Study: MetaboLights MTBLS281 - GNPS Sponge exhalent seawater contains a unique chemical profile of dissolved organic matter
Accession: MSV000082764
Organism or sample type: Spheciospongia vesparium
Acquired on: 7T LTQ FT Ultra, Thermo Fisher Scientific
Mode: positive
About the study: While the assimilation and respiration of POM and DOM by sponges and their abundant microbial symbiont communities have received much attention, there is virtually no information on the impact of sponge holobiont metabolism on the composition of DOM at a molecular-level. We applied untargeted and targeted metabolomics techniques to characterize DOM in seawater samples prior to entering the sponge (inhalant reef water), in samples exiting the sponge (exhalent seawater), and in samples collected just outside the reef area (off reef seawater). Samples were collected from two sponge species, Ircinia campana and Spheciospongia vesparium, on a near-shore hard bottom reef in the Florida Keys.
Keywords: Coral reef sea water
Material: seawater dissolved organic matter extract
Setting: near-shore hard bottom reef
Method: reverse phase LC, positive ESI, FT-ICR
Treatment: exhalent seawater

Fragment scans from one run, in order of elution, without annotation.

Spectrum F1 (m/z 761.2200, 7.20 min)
529.350   12 / 555.577   10 / 617.051   10 / 663.250   19 / 699.100   27 / 700.018   11 / 715.216   21 / 716.134   19 / 717.184   22 / 718.441   13 / 723.164   17 / 725.139   31 / 742.422   37 / 743.304   100

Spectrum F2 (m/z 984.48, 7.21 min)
612.370   30 / 733.490   33 / 786.359   67 / 876.924   30 / 904.457   32 / 933.193   27 / 937.836   37 / 940.194   36 / 945.933   29 / 948.230   47 / 949.366   25 / 952.440   25 / 965.720   100 / 966.346   41

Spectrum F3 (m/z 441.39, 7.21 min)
359.265   4 / 379.088   5 / 380.111   4 / 382.153   4 / 395.100   13 / 396.135   5 / 397.109   11 / 398.219   5 / 405.056   18 / 406.013   9 / 409.043   4 / 423.132   100 / 424.122   36 / 431.719   4

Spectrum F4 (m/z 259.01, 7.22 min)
172.955   13 / 183.945   11 / 197.984   10 / 213.136   18 / 215.098   18 / 216.014   12 / 222.188   9 / 223.072   11 / 230.150   15 / 231.055   19 / 236.967   12 / 240.097   51 / 241.054   100 / 242.201   15

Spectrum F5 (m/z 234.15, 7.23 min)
165.000   11 / 174.101   20 / 178.149   9 / 188.158   20 / 190.096   16 / 191.200   4 / 192.066   6 / 202.129   14 / 205.223   4 / 206.040   9 / 216.054   100 / 216.979   18 / 219.014   5 / 225.231   7

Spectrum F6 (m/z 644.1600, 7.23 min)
581.035   8 / 581.804   10 / 582.412   9 / 590.028   10 / 598.123   9 / 599.772   8 / 600.386   8 / 608.168   19 / 609.116   26 / 612.185   7 / 625.207   11 / 626.129   100 / 627.067   32 / 634.904   9

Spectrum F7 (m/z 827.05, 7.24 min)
476.264   15 / 549.121   18 / 752.498   30 / 767.832   15 / 773.283   28 / 774.781   18 / 782.308   44 / 783.173   15 / 790.050   23 / 791.254   18 / 794.237   19 / 808.069   100 / 809.085   95 / 817.673   26

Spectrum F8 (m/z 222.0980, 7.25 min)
87.905   8 / 97.936   13 / 116.003   35 / 129.969   45 / 144.003   12 / 146.904   2 / 147.998   23 / 204.035   100

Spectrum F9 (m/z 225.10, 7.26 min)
87.936   6 / 97.994   14 / 116.015   33 / 116.979   9 / 129.926   23 / 130.985   8 / 131.973   22 / 143.891   6 / 147.994   11 / 150.007   18 / 150.989   5 / 206.008   100 / 206.994   51 / 225.102   20

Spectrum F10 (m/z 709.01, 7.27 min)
629.237   6 / 647.300   11 / 648.212   8 / 662.808   12 / 664.213   23 / 665.069   24 / 671.965   7 / 673.044   24 / 673.973   10 / 677.119   6 / 681.094   7 / 690.130   100 / 691.057   92 / 692.438   10

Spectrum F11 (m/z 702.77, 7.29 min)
612.244   5 / 616.845   5 / 623.258   15 / 640.888   5 / 656.299   5 / 657.146   7 / 658.199   24 / 659.130   15 / 659.978   5 / 666.177   13 / 684.059   100 / 685.190   48 / 686.190   12 / 693.544   6

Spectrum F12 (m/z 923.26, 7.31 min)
508.562   23 / 587.244   19 / 696.153   29 / 701.237   18 / 753.689   29 / 780.020   15 / 781.562   30 / 841.066   24 / 843.354   15 / 886.941   32 / 901.146   23 / 904.589   100 / 905.238   70 / 906.892   26

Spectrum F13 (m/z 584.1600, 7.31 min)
432.358   6 / 522.037   10 / 524.205   7 / 529.896   8 / 539.312   12 / 540.229   13 / 547.176   11 / 548.135   18 / 549.127   20 / 565.287   52 / 566.091   100 / 567.142   29 / 574.760   9 / 575.634   14

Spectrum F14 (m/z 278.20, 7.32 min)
156.035   8 / 174.049   100 / 218.015   3 / 231.995   3 / 234.141   4 / 236.028   27 / 242.194   3 / 260.105   31 / 261.063   6

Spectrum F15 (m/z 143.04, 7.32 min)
59.954   3 / 72.914   3 / 83.016   3 / 96.090   3 / 96.924   19 / 99.113   7 / 99.965   4 / 101.122   8 / 102.026   18 / 106.985   5 / 110.952   23 / 115.052   8 / 124.963   100 / 126.022   4

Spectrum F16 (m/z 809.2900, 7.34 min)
483.052   9 / 660.671   6 / 729.513   10 / 746.407   7 / 755.220   9 / 756.259   12 / 765.417   16 / 772.784   23 / 774.233   13 / 777.503   23 / 787.637   8 / 791.123   100 / 791.773   7 / 792.340   16

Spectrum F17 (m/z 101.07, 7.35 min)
58.990   100 / 71.952   13 / 72.920   24 / 73.946   26 / 83.956   41

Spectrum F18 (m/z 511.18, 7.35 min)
423.185   3 / 431.178   4 / 448.257   4 / 449.278   6 / 450.277   4 / 451.405   4 / 457.088   5 / 465.118   12 / 467.070   7 / 475.049   19 / 476.161   9 / 479.051   4 / 493.038   100 / 494.154   15

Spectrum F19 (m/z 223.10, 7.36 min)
87.895   15 / 97.989   12 / 116.028   38 / 117.062   7 / 129.943   45 / 131.010   11 / 143.982   14 / 146.959   3 / 147.962   46 / 149.005   11 / 177.042   4 / 180.052   3 / 204.034   100 / 205.050   43

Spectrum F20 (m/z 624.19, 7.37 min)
524.900   4 / 534.420   6 / 565.159   6 / 570.228   8 / 571.227   5 / 578.066   9 / 579.240   7 / 580.219   21 / 588.135   10 / 588.839   15 / 605.134   9 / 606.170   100 / 607.180   23 / 614.664   6

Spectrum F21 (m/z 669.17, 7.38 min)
587.192   5 / 589.370   5 / 607.135   7 / 614.894   7 / 623.073   7 / 624.187   10 / 625.232   21 / 633.061   19 / 634.032   6 / 636.824   10 / 650.240   28 / 651.179   100 / 652.109   13 / 659.413   5

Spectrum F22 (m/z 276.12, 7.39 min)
163.065   5 / 174.940   6 / 215.219   5 / 216.049   13 / 218.127   9 / 230.074   19 / 231.164   7 / 232.075   18 / 234.045   34 / 240.166   6 / 248.021   14 / 257.091   10 / 258.045   100 / 258.971   21

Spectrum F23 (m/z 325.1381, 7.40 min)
212.045   4 / 251.167   4 / 261.221   4 / 263.118   5 / 265.056   5 / 268.161   62 / 269.155   30 / 279.198   12 / 281.072   12 / 289.131   11 / 293.075   4 / 307.068   100 / 308.074   25 / 315.887   5

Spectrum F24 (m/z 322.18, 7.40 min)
114.012   5 / 131.003   14 / 258.085   7 / 260.091   6 / 262.069   7 / 276.119   25 / 276.950   4 / 278.142   15 / 286.153   14 / 290.084   4 / 294.311   8 / 304.153   100 / 305.029   19 / 313.321   10

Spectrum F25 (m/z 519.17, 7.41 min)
432.380   3 / 437.195   2 / 457.025   5 / 473.138   7 / 475.050   16 / 483.146   14 / 483.893   4 / 486.187   3 / 486.933   7 / 491.053   3 / 500.263   5 / 501.086   100 / 502.067   25 / 509.843   5

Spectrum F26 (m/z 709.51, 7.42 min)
604.281   5 / 629.232   8 / 647.138   11 / 648.169   10 / 655.059   10 / 663.191   5 / 665.282   15 / 666.116   5 / 672.349   7 / 673.212   21 / 674.171   10 / 676.648   6 / 691.152   100 / 692.134   24

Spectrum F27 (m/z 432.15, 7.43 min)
350.189   6 / 369.144   5 / 371.089   5 / 371.849   5 / 378.990   7 / 386.072   9 / 387.223   8 / 388.062   11 / 396.060   10 / 396.926   16 / 413.173   21 / 414.208   100 / 415.087   30 / 423.264   5

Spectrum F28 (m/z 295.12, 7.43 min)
194.115   3 / 232.097   3 / 234.065   7 / 235.129   5 / 248.117   6 / 249.066   11 / 250.063   8 / 250.998   6 / 259.030   7 / 266.137   4 / 266.914   4 / 276.108   39 / 277.130   100 / 278.059   12

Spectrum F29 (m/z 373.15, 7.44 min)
292.984   6 / 311.120   7 / 312.177   7 / 326.121   8 / 326.968   12 / 328.168   19 / 329.061   17 / 330.216   10 / 337.080   21 / 338.004   6 / 354.187   51 / 355.029   100 / 356.171   41 / 364.167   9

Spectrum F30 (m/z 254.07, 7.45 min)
87.964   96 / 102.002   70 / 114.059   12 / 115.976   13 / 129.938   36 / 147.976   49 / 154.955   19 / 162.025   54 / 170.051   25 / 179.910   71 / 212.049   12 / 235.141   33 / 236.043   100 / 245.045   13

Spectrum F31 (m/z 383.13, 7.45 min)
303.144   4 / 310.130   3 / 319.123   5 / 321.174   6 / 323.054   5 / 337.149   24 / 338.105   8 / 339.174   4 / 347.038   16 / 348.336   5 / 351.116   4 / 354.945   5 / 365.113   100 / 366.117   19

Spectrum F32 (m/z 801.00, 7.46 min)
578.356   13 / 695.157   11 / 715.827   10 / 738.116   24 / 739.127   9 / 757.268   36 / 758.520   12 / 764.141   26 / 765.346   28 / 769.885   10 / 782.119   100 / 783.104   82 / 783.649   17 / 791.004   19

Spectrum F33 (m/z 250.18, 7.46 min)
175.985   4 / 179.920   2 / 190.176   5 / 204.179   7 / 206.136   9 / 207.069   3 / 208.066   6 / 214.178   3 / 218.076   3 / 220.196   3 / 222.188   4 / 232.091   100 / 232.995   11 / 240.857   4

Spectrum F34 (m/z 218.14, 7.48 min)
125.903   4 / 146.854   4 / 168.020   21 / 172.044   9 / 174.161   6 / 175.074   3 / 176.028   7 / 183.052   100 / 185.984   13 / 188.165   3 / 188.935   3 / 190.035   5 / 200.020   43 / 200.938   58

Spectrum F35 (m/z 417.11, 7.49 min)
243.095   9 / 307.965   7 / 355.252   4 / 371.086   16 / 372.066   11 / 373.168   9 / 381.046   11 / 382.202   5 / 388.259   4 / 389.093   6 / 398.313   26 / 399.173   100 / 400.051   19 / 408.089   4

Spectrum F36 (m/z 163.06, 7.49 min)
119.059   3 / 119.924   10 / 120.833   100 / 121.932   8 / 135.011   8 / 138.963   7 / 139.992   4 / 145.065   11 / 154.159   3

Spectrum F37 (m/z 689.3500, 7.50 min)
404.191   6 / 591.221   5 / 609.268   9 / 629.413   9 / 635.142   5 / 643.270   7 / 644.229   8 / 645.228   38 / 653.114   16 / 667.262   11 / 670.364   7 / 671.084   100 / 672.176   20 / 679.793   6

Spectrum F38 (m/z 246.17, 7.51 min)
186.100   11 / 187.133   5 / 190.111   6 / 200.136   13 / 202.133   8 / 204.076   10 / 210.022   4 / 214.072   5 / 216.252   5 / 218.124   11 / 228.056   100 / 228.967   29 / 231.090   8 / 236.954   9

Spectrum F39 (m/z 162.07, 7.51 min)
119.890   100 / 137.952   5 / 144.003   3

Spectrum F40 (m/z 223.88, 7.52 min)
87.898   14 / 115.987   17 / 117.005   10 / 129.877   18 / 130.973   13 / 147.951   25 / 149.040   28 / 149.950   28 / 163.042   16 / 164.052   10 / 176.987   13 / 205.080   92 / 205.977   100 / 206.965   10

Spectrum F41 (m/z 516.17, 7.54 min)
454.122   7 / 461.946   7 / 463.052   7 / 470.217   10 / 471.047   5 / 472.133   14 / 480.060   14 / 481.015   31 / 484.291   4 / 485.530   4 / 497.344   10 / 498.129   100 / 499.085   32 / 506.941   7

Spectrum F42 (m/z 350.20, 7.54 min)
285.191   8 / 286.126   4 / 288.101   8 / 290.135   6 / 290.968   11 / 304.097   15 / 305.147   6 / 306.101   9 / 314.030   8 / 315.341   5 / 318.011   5 / 331.209   10 / 332.134   100 / 333.145   29

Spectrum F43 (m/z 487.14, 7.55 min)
425.230   6 / 432.128   5 / 433.045   7 / 441.123   12 / 442.262   10 / 443.142   12 / 450.143   11 / 450.975   18 / 451.959   8 / 455.113   6 / 468.200   49 / 469.044   100 / 470.067   20 / 477.479   5

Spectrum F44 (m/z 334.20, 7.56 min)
236.168   58 / 254.097   24 / 272.097   6 / 274.074   9 / 275.115   5 / 288.101   18 / 289.144   11 / 290.137   23 / 291.211   5 / 298.186   11 / 299.038   8 / 316.084   100 / 317.035   31 / 325.024   7

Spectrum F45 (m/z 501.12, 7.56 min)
421.127   4 / 437.131   4 / 439.118   5 / 441.042   5 / 455.129   9 / 456.091   10 / 457.169   16 / 464.915   17 / 465.979   10 / 469.147   5 / 482.372   17 / 483.077   100 / 484.119   24 / 492.316   5

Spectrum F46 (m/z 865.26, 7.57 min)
682.733   20 / 722.014   23 / 760.450   14 / 785.277   14 / 788.377   11 / 799.705   19 / 803.151   25 / 819.392   19 / 821.008   34 / 828.759   24 / 830.104   12 / 846.462   53 / 847.231   100 / 848.273   15

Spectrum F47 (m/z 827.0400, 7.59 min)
520.366   6 / 541.121   8 / 682.262   6 / 708.437   6 / 727.935   6 / 751.233   6 / 766.586   5 / 768.677   8 / 790.300   14 / 791.172   17 / 808.166   54 / 809.107   100 / 810.079   7 / 817.358   5

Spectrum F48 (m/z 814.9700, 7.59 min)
383.076   9 / 539.091   15 / 578.529   12 / 594.424   13 / 663.725   8 / 734.231   21 / 752.221   20 / 753.162   15 / 769.918   17 / 770.437   26 / 778.011   8 / 778.727   9 / 796.208   100 / 797.182   71

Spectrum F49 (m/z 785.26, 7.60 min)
407.131   6 / 581.077   6 / 647.161   7 / 704.944   10 / 721.128   6 / 723.054   14 / 731.243   13 / 741.060   14 / 741.603   6 / 749.263   16 / 750.545   7 / 766.584   13 / 767.136   100 / 767.918   9

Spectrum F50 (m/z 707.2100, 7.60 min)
626.511   5 / 645.330   6 / 653.168   5 / 661.270   7 / 662.565   6 / 663.236   14 / 671.029   20 / 671.805   10 / 679.149   6 / 685.100   6 / 688.182   20 / 688.992   100 / 689.947   19 / 698.738   10

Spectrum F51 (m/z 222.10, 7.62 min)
87.907   18 / 97.995   9 / 101.956   4 / 116.021   27 / 129.991   39 / 143.990   9 / 146.908   5 / 147.962   73 / 162.007   6 / 176.073   3 / 179.955   7 / 194.153   4 / 203.057   9 / 204.030   100

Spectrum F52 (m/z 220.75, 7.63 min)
164.036   5 / 174.113   9 / 175.016   10 / 176.138   7 / 176.977   7 / 178.003   10 / 178.933   7 / 189.174   5 / 192.094   12 / 193.095   13 / 202.066   100 / 203.083   65 / 204.000   7 / 205.153   6

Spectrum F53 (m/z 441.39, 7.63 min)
379.147   6 / 382.198   5 / 395.026   12 / 396.213   10 / 397.206   18 / 398.241   8 / 405.091   22 / 406.144   10 / 409.156   4 / 423.045   100 / 424.053   60 / 425.095   5 / 432.070   7 / 432.907   6

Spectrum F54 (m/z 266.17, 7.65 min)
148.084   11 / 178.093   100 / 178.908   4 / 183.058   5 / 204.145   6 / 206.113   7 / 220.111   21 / 222.126   14 / 224.182   6 / 230.142   10 / 234.176   9 / 238.103   6 / 248.008   99 / 249.043   12

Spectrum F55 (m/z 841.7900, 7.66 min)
481.177   15 / 555.741   13 / 715.380   13 / 748.415   22 / 756.029   13 / 761.329   17 / 773.403   20 / 780.023   38 / 797.613   22 / 803.714   14 / 805.050   67 / 823.068   100 / 824.037   65 / 833.204   26

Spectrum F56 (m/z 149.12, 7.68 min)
93.016   3 / 107.023   13 / 107.847   11 / 116.838   100 / 121.022   38 / 122.089   3 / 130.882   94 / 132.015   9

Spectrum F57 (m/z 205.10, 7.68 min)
126.927   9 / 144.994   8 / 146.962   4 / 149.013   6 / 159.031   53 / 160.009   8 / 161.053   14 / 161.912   5 / 163.041   19 / 173.103   6 / 175.983   13 / 176.989   33 / 186.997   100 / 187.993   21

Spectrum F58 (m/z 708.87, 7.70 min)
620.378   8 / 628.211   8 / 637.222   8 / 647.149   9 / 663.137   11 / 664.270   37 / 665.303   32 / 672.232   20 / 673.032   28 / 677.205   14 / 690.163   93 / 691.212   100 / 691.858   11 / 699.360   9

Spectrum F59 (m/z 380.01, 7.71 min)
275.041   5 / 275.976   4 / 289.938   5 / 316.214   3 / 318.006   7 / 320.264   3 / 334.111   13 / 335.190   4 / 336.115   8 / 344.063   6 / 344.917   3 / 361.095   14 / 361.988   100 / 363.099   6

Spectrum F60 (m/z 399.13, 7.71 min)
335.198   6 / 337.071   11 / 353.055   15 / 354.005   10 / 355.127   13 / 356.203   5 / 362.359   5 / 363.056   15 / 367.250   4 / 375.961   5 / 380.284   21 / 381.191   100 / 382.064   28 / 389.657   7

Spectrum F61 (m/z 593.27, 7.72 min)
531.300   8 / 535.846   8 / 547.089   18 / 548.284   10 / 549.191   22 / 550.272   7 / 551.201   46 / 551.831   8 / 557.130   34 / 558.065   7 / 574.205   16 / 575.046   100 / 576.107   39 / 584.060   8

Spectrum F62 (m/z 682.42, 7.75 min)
527.368   5 / 610.920   11 / 618.110   6 / 620.340   12 / 628.233   5 / 638.122   9 / 639.271   7 / 639.873   8 / 646.039   17 / 647.055   15 / 660.248   10 / 664.044   100 / 665.105   33 / 673.363   16

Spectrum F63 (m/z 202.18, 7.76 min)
100.050   10 / 142.053   100 / 159.994   2 / 169.895   3 / 174.030   4 / 183.902   12 / 184.888   3

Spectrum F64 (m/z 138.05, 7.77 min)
55.910   4 / 68.923   3 / 92.971   6 / 94.080   9 / 95.949   100 / 96.870   18 / 98.096   8 / 108.978   12 / 109.983   52 / 111.015   24 / 121.120   13 / 123.070   10

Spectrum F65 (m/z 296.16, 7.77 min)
162.026   42 / 234.030   6 / 236.091   14 / 238.042   6 / 250.085   24 / 251.196   7 / 252.175   8 / 254.137   6 / 260.159   9 / 264.059   7 / 268.018   5 / 277.062   14 / 278.072   100 / 279.038   19

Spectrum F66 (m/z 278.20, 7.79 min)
156.099   7 / 174.093   100 / 218.143   3 / 236.047   20 / 260.118   15 / 261.050   3

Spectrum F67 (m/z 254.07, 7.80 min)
83.978   10 / 87.906   45 / 101.911   100 / 115.916   9 / 129.884   20 / 148.009   38 / 161.996   30 / 170.011   17 / 179.925   66 / 208.120   10 / 211.985   16 / 226.001   11 / 235.189   20 / 236.022   82

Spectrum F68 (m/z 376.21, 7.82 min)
312.237   4 / 314.227   39 / 315.152   9 / 316.226   3 / 330.122   13 / 331.163   6 / 332.162   6 / 340.257   7 / 340.992   10 / 357.214   12 / 358.185   100 / 359.052   39 / 366.708   5 / 376.215   48

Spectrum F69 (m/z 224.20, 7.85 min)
85.968   3 / 128.071   100 / 130.083   10 / 148.118   3 / 149.981   5 / 206.047   23

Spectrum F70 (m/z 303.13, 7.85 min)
241.092   11 / 242.136   4 / 243.018   10 / 244.063   5 / 256.108   5 / 257.037   14 / 258.184   7 / 259.152   15 / 261.112   4 / 267.120   7 / 275.100   5 / 284.179   24 / 285.079   100 / 286.139   18

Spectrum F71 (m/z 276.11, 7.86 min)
172.165   7 / 176.161   8 / 204.084   4 / 214.194   5 / 216.023   10 / 230.108   15 / 232.169   7 / 234.083   9 / 240.066   4 / 246.162   6 / 248.100   10 / 257.200   5 / 258.115   100 / 259.101   11

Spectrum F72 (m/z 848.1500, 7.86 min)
526.278   17 / 606.860   38 / 795.756   18 / 804.213   47 / 811.428   47 / 812.083   32 / 816.825   29 / 826.784   29 / 829.121   100 / 829.945   81 / 830.493   22 / 835.197   17 / 836.140   20 / 839.020   21

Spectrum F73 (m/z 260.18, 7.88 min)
156.045   75 / 180.064   4 / 186.058   5 / 200.049   4 / 214.102   7 / 215.099   3 / 216.117   5 / 217.148   3 / 218.084   100 / 219.033   3 / 232.068   5 / 242.030   24 / 243.047   8 / 245.163   7

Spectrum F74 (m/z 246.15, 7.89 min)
186.199   10 / 188.239   6 / 199.997   14 / 201.099   7 / 202.128   15 / 203.143   5 / 204.128   9 / 210.036   10 / 213.994   9 / 215.053   5 / 218.122   17 / 228.016   100 / 229.000   22 / 231.075   9

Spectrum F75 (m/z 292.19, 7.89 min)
174.151   10 / 175.129   6 / 218.256   6 / 231.126   5 / 232.201   6 / 246.149   20 / 247.213   6 / 248.037   16 / 250.123   6 / 256.082   6 / 264.146   10 / 274.102   100 / 275.045   19 / 283.138   5

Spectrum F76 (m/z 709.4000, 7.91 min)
448.748   5 / 573.820   5 / 619.280   6 / 647.283   5 / 655.266   5 / 663.108   5 / 664.212   5 / 665.316   21 / 672.921   15 / 674.292   6 / 691.071   100 / 692.189   31 / 697.682   8 / 699.814   11

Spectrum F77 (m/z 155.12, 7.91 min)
92.973   6 / 94.989   31 / 96.939   24 / 98.989   11 / 108.988   46 / 109.946   6 / 111.076   4 / 112.973   24 / 113.903   18 / 123.026   7 / 124.995   5 / 126.979   27 / 136.943   100 / 138.034   10

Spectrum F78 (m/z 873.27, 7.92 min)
518.721   7 / 605.915   11 / 810.565   6 / 828.363   14 / 829.125   11 / 836.322   7 / 837.084   13 / 837.792   6 / 848.233   6 / 849.282   7 / 854.168   10 / 855.052   100 / 856.297   12 / 864.246   8

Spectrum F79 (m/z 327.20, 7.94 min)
132.979   77 / 176.980   34 / 221.037   23 / 239.059   22 / 263.110   5 / 265.129   11 / 267.147   4 / 281.055   19 / 282.067   6 / 283.069   25 / 291.032   15 / 298.990   4 / 309.118   100 / 310.094   15

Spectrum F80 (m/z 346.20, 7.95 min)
164.094   8 / 233.985   10 / 248.065   34 / 272.111   8 / 284.201   8 / 286.136   6 / 300.180   23 / 300.977   9 / 302.156   25 / 310.019   12 / 310.911   8 / 318.192   9 / 328.171   100 / 329.119   46

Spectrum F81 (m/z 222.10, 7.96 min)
87.942   28 / 97.993   9 / 102.049   6 / 115.968   22 / 129.935   34 / 143.966   8 / 146.878   4 / 148.008   100 / 162.072   5 / 176.112   4 / 179.999   9 / 203.190   12 / 203.994   100 / 205.145   4

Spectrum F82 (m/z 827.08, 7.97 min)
551.294   9 / 728.298   11 / 733.438   9 / 765.184   9 / 780.065   10 / 782.167   16 / 783.048   35 / 791.349   10 / 796.003   31 / 804.143   12 / 807.564   11 / 808.117   53 / 809.036   100 / 809.918   8

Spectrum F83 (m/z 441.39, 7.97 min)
343.181   5 / 377.020   7 / 378.999   7 / 382.076   4 / 395.114   12 / 396.154   5 / 397.168   11 / 398.243   7 / 405.038   17 / 406.041   7 / 423.033   100 / 424.093   34 / 425.008   4 / 431.890   7

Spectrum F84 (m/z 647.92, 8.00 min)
567.257   6 / 568.015   6 / 585.349   6 / 595.082   5 / 601.219   10 / 603.189   12 / 604.234   15 / 611.135   12 / 612.111   16 / 612.814   5 / 629.108   67 / 630.102   100 / 631.139   10 / 638.165   7

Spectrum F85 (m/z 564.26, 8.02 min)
301.093   25 / 301.797   9 / 502.230   8 / 503.372   9 / 518.133   15 / 520.171   14 / 528.228   20 / 529.134   15 / 531.202   11 / 531.883   8 / 545.233   32 / 546.101   100 / 547.082   36 / 554.631   9

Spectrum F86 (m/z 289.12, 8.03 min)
226.997   3 / 228.065   6 / 229.240   3 / 232.970   3 / 243.112   9 / 244.217   5 / 245.161   12 / 246.166   3 / 247.178   3 / 253.100   22 / 261.154   6 / 270.139   12 / 271.042   100 / 272.071   5

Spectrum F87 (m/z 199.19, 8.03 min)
97.997   5 / 110.947   6 / 124.087   4 / 138.994   11 / 153.038   15 / 154.061   6 / 155.025   6 / 156.983   5 / 157.981   17 / 163.176   7 / 166.929   6 / 171.011   13 / 180.991   100 / 182.140   10

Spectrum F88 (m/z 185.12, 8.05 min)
85.976   2 / 98.873   3 / 121.139   2 / 125.010   3 / 139.077   17 / 139.999   3 / 140.979   3 / 142.013   3 / 142.997   7 / 149.142   8 / 153.043   3 / 156.960   12 / 166.965   100 / 167.938   11

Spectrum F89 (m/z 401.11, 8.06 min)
312.258   6 / 321.113   6 / 340.178   4 / 342.226   4 / 355.093   18 / 356.157   6 / 357.056   16 / 364.240   4 / 365.105   14 / 382.212   24 / 383.198   100 / 384.228   14 / 392.097   5 / 401.111   10

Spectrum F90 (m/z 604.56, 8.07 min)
445.257   7 / 525.147   5 / 542.112   7 / 543.463   5 / 550.987   6 / 558.991   8 / 559.593   5 / 560.288   15 / 561.155   16 / 568.119   19 / 568.956   31 / 586.125   100 / 587.076   82 / 596.199   6

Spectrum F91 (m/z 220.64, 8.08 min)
114.121   10 / 160.922   9 / 162.088   8 / 174.125   11 / 174.975   24 / 176.042   9 / 177.047   11 / 178.071   16 / 179.013   12 / 192.076   15 / 192.996   14 / 202.033   100 / 202.991   83 / 204.046   19
